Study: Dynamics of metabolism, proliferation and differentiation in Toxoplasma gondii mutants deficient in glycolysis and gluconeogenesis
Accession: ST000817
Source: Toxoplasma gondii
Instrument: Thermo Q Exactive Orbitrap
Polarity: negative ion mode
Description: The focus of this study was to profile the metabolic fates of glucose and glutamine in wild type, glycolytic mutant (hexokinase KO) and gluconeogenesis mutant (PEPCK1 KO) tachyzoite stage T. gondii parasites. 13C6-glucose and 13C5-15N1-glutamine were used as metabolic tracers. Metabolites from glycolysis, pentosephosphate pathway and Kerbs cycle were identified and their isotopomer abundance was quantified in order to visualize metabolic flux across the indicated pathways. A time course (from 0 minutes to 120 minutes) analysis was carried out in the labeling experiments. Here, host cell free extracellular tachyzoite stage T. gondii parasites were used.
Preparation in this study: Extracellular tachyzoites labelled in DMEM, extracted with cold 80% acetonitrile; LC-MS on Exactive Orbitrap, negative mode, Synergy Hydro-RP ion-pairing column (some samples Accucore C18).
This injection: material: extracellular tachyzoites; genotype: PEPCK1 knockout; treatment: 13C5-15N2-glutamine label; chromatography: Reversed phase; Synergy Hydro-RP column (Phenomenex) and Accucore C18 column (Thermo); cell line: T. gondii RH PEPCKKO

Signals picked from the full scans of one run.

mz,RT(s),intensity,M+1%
448.259,1032,8.8e4,-
887.289,1032,7.0e4,-
780.211,1032,6.8e4,-
286.861,1032,6.4e4,-
818.592,1032,6.1e4,-
544.266,1033,6.7e4,-
772.502,1033,6.3e4,-
456.237,1033,7.5e4,-
181.050,1033,1.5e5,-
173.925,1033,1.0e5,-
205.050,1033,6.7e4,-
137.034,1033,6.6e4,-
856.607,1033,6.5e4,-
828.454,1034,7.2e4,-
666.417,1034,3.5e5,51
695.392,1034,3.3e5,52
644.395,1034,2.0e5,-
581.398,1034,1.8e5,47
492.310,1034,8.5e4,-
185.962,1034,7.5e4,-
134.046,1034,2.9e5,-
761.469,1034,8.6e4,-
247.082,1034,6.1e4,-
225.076,1034,6.1e4,-
803.207,1035,9.4e4,-
624.324,1035,6.5e4,-
396.259,1035,6.4e4,-
213.015,1035,6.4e4,-
112.998,1035,6.5e4,-
566.347,1036,1.1e5,-
831.595,1036,8.0e4,-
182.874,1036,1.8e5,-
620.376,1036,9.7e4,-
130.050,1036,8.5e4,-
762.465,1036,6.8e4,-
435.252,1036,6.7e4,-
370.131,1036,6.4e4,-
847.646,1036,6.1e4,-
146.045,1037,8.8e4,-
267.072,1037,7.5e4,-
